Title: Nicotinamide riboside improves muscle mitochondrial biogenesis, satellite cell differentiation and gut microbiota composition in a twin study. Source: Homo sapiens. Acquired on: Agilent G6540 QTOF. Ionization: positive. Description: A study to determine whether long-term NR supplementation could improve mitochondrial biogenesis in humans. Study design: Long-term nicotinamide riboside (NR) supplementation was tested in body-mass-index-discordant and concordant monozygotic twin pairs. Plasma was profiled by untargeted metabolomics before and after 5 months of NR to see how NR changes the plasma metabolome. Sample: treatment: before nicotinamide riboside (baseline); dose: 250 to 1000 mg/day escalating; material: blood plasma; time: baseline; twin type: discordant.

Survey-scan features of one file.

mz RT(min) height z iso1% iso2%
1194.824 0.42 2.9e5 1 79 32
1221.831 0.42 1.5e4 1 87 -
604.385 0.42 1.0e4 - - -
1215.750 0.42 7.8e3 - - -
515.415 0.43 1.2e6 1 33 8
532.442 0.43 1.1e6 1 32 9
663.456 0.43 1.0e6 1 43 10
537.397 0.43 5.0e4 1 34 11
604.462 0.43 4.7e4 1 35 11
553.370 0.43 2.5e4 1 33 17
329.215 0.43 1.9e4 1 21 8
707.493 0.43 1.4e4 1 67 -
621.311 0.43 1.3e4 - - -
560.465 0.43 1.1e4 - - -
499.436 0.43 1.1e4 - - -
750.408 0.43 9.5e3 - - -
607.392 0.43 8.7e3 1 43 -
721.507 0.43 6.1e3 1 45 -
934.642 0.43 5.9e3 1 60 -
546.455 0.43 5.8e3 - - -
801.555 0.43 3.7e3 - - -
587.439 0.43 3.2e3 - - -
896.770 0.43 2.5e3 - - -
870.755 0.43 2.3e3 - - -
431.180 0.44 4.4e4 1 29 8
430.380 0.44 3.0e4 1 35 -
531.410 0.44 3.0e4 - - -
429.374 0.44 2.8e4 - - -
637.307 0.44 1.8e4 - - -
654.334 0.44 1.8e4 1 32 -
647.461 0.44 1.3e4 1 42 -
473.319 0.44 1.3e4 - - -
566.412 0.44 9.3e3 1 53 -
565.405 0.44 5.8e3 - - -
571.449 0.44 5.4e3 1 36 -
550.416 0.44 4.6e3 - - -
872.771 0.44 2.9e3 1 63 -
874.786 0.44 2.4e3 - - -
338.343 0.45 3.2e5 1 23 3
369.353 0.45 2.4e4 1 27 -
226.181 0.45 2.1e4 - - -
551.427 0.45 2.1e4 1 49 20
228.197 0.45 2.1e4 - - -
742.403 0.45 1.1e4 - - -
325.216 0.45 5.8e3 - - -
728.386 0.45 4.5e3 - - -
445.369 0.45 4.2e3 - - -
549.410 0.45 4.1e3 - - -
366.375 0.45 3.9e3 - - -
530.313 0.45 3.8e3 - - -
630.331 0.45 2.3e3 - - -
491.293 0.45 2.3e3 - - -
568.298 0.46 2.0e6 1 27 6
585.273 0.46 5.3e5 1 35 7
640.320 0.46 1.2e5 1 31 8
584.265 0.46 6.8e4 - - -
816.425 0.46 6.0e4 1 39 12
392.193 0.46 5.9e4 1 20 4
577.484 0.46 5.7e4 1 37 30
177.055 0.46 5.6e4 1 11 -
223.097 0.46 4.3e4 1 16 -
622.309 0.46 4.0e4 1 32 15
299.140 0.46 3.6e4 1 19 -
575.468 0.46 3.4e4 1 43 -
281.248 0.46 3.3e4 1 20 -
595.494 0.46 2.4e4 1 37 22
301.217 0.46 2.3e4 1 20 -
279.233 0.46 2.0e4 1 20 -
312.160 0.46 2.0e4 1 18 -
299.259 0.46 1.6e4 - - -
149.023 0.46 1.5e4 - - -
559.468 0.46 1.4e4 - - -
593.479 0.46 1.4e4 1 40 -
714.371 0.46 1.2e4 - - -
595.308 0.46 1.2e4 1 29 -
336.326 0.46 1.1e4 1 19 -
436.221 0.46 1.1e4 - - -
573.454 0.46 1.1e4 - - -
464.214 0.46 8.9e3 - - -
244.192 0.46 8.7e3 - - -
589.226 0.46 8.2e3 - - -
619.494 0.46 8.1e3 - - -
591.464 0.46 7.4e3 - - -
524.273 0.46 7.3e3 1 26 -
297.243 0.46 7.2e3 1 25 -
617.478 0.46 6.7e3 - - -
386.219 0.46 6.3e3 - - -
450.235 0.46 5.8e3 - - -
352.321 0.46 5.5e3 - - -
888.446 0.46 5.0e3 - - -
581.241 0.46 4.7e3 - - -
694.331 0.46 4.5e3 - - -
475.298 0.46 4.3e3 - - -
284.128 0.46 4.1e3 - - -
712.341 0.46 3.8e3 - - -
558.460 0.46 3.7e3 - - -
633.452 0.46 3.7e3 - - -
401.267 0.46 3.5e3 - - -
334.310 0.46 3.3e3 - - -
315.253 0.46 3.3e3 - - -
582.247 0.46 3.1e3 - - -
319.227 0.46 3.1e3 - - -
621.512 0.46 2.9e3 - - -
870.437 0.46 2.6e3 - - -
397.238 0.46 2.5e3 - - -
399.252 0.46 2.5e3 - - -
611.498 0.46 2.3e3 - - -
303.231 0.46 2.3e3 - - -
286.145 0.47 2.1e5 1 19 2
320.172 0.47 8.6e4 1 14 -
309.113 0.47 4.0e4 1 20 -
424.364 0.47 9.7e3 1 19 -
295.228 0.47 9.6e3 1 18 -
521.421 0.47 8.6e3 1 37 -
380.338 0.47 6.9e3 1 23 -
639.532 0.47 6.2e3 - - -
556.296 0.47 6.0e3 - - -
326.306 0.47 5.0e3 - - -
99.044 0.47 4.8e3 - - -
641.547 0.47 4.8e3 - - -
519.405 0.47 4.6e3 - - -
469.392 0.47 4.6e3 - - -
496.276 0.47 4.3e3 - - -
551.273 0.47 4.1e3 - - -
341.211 0.47 3.9e3 - - -
417.229 0.47 3.8e3 - - -
198.186 0.47 3.4e3 - - -
541.296 0.47 3.1e3 - - -
637.513 0.47 3.1e3 - - -
303.144 0.47 2.9e3 - - -
201.055 0.47 2.9e3 - - -
539.427 0.47 2.9e3 - - -
313.238 0.47 2.8e3 - - -
523.435 0.47 2.6e3 - - -
368.245 0.47 2.3e3 - - -
363.312 0.47 2.3e3 - - -
415.213 0.48 2.4e4 1 26 -
285.080 0.48 1.9e4 - - -
183.079 0.48 1.8e4 - - -
400.079 0.48 1.6e4 - - -
432.239 0.48 1.3e4 1 23 -
239.129 0.48 9.7e3 - - -
324.203 0.48 8.5e3 - - -
468.390 0.48 7.4e3 - - -
163.076 0.48 6.9e3 - - -
287.078 0.48 6.1e3 - - -
512.417 0.48 6.0e3 1 38 -
158.154 0.48 5.8e3 - - -
315.196 0.48 4.9e3 - - -
556.443 0.48 4.4e3 - - -
698.361 0.48 4.0e3 1 53 -
302.139 0.48 3.7e3 - - -
317.211 0.48 3.4e3 - - -
387.194 0.49 9.7e4 1 22 3
207.160 0.49 3.2e4 1 13 6
200.165 0.49 1.5e4 - - -
431.317 0.49 1.2e4 1 27 -
109.101 0.49 8.3e3 - - -
471.348 0.49 7.8e3 - - -
329.231 0.49 6.6e3 - - -
224.185 0.49 5.9e3 - - -
127.112 0.49 4.5e3 - - -
131.107 0.49 4.1e3 - - -
445.248 0.49 3.8e3 - - -
600.469 0.49 2.4e3 - - -
271.064 0.50 3.2e4 - - -
311.128 0.50 2.2e4 - - -
273.061 0.50 9.8e3 - - -
338.181 0.50 8.7e3 - - -
430.244 0.50 7.2e3 - - -
406.207 0.50 3.5e3 - - -
217.121 0.50 3.4e3 - - -
540.441 0.50 2.5e3 - - -
512.271 0.50 2.4e3 - - -
514.286 0.51 6.4e4 1 25 -
384.083 0.51 4.0e4 - - -
182.058 0.51 1.4e4 - - -
655.316 0.51 1.1e4 1 43 -
165.031 0.51 9.4e3 - - -
583.256 0.51 8.0e3 - - -
470.259 0.51 3.6e3 - - -
322.186 0.51 3.4e3 - - -
266.160 0.52 3.0e4 1 12 -
249.134 0.52 2.6e4 - - -
136.112 0.52 6.9e3 - - -
354.101 0.52 2.7e3 - - -
250.065 0.53 6.2e4 1 14 -
284.332 0.53 8.5e3 - - -
547.220 0.53 7.6e3 1 33 -
301.119 0.53 4.0e3 - - -
153.128 0.53 2.3e3 - - -
111.117 0.53 2.2e3 - - -
211.144 0.54 5.6e3 - - -
396.224 0.54 3.7e3 - - -
468.440 0.54 3.5e3 - - -
277.098 0.54 3.4e3 - - -
796.396 0.54 2.3e3 1 53 -
195.088 0.55 1.7e5 - - -
218.129 0.55 8.1e4 1 14 1
289.119 0.55 5.0e3 - - -
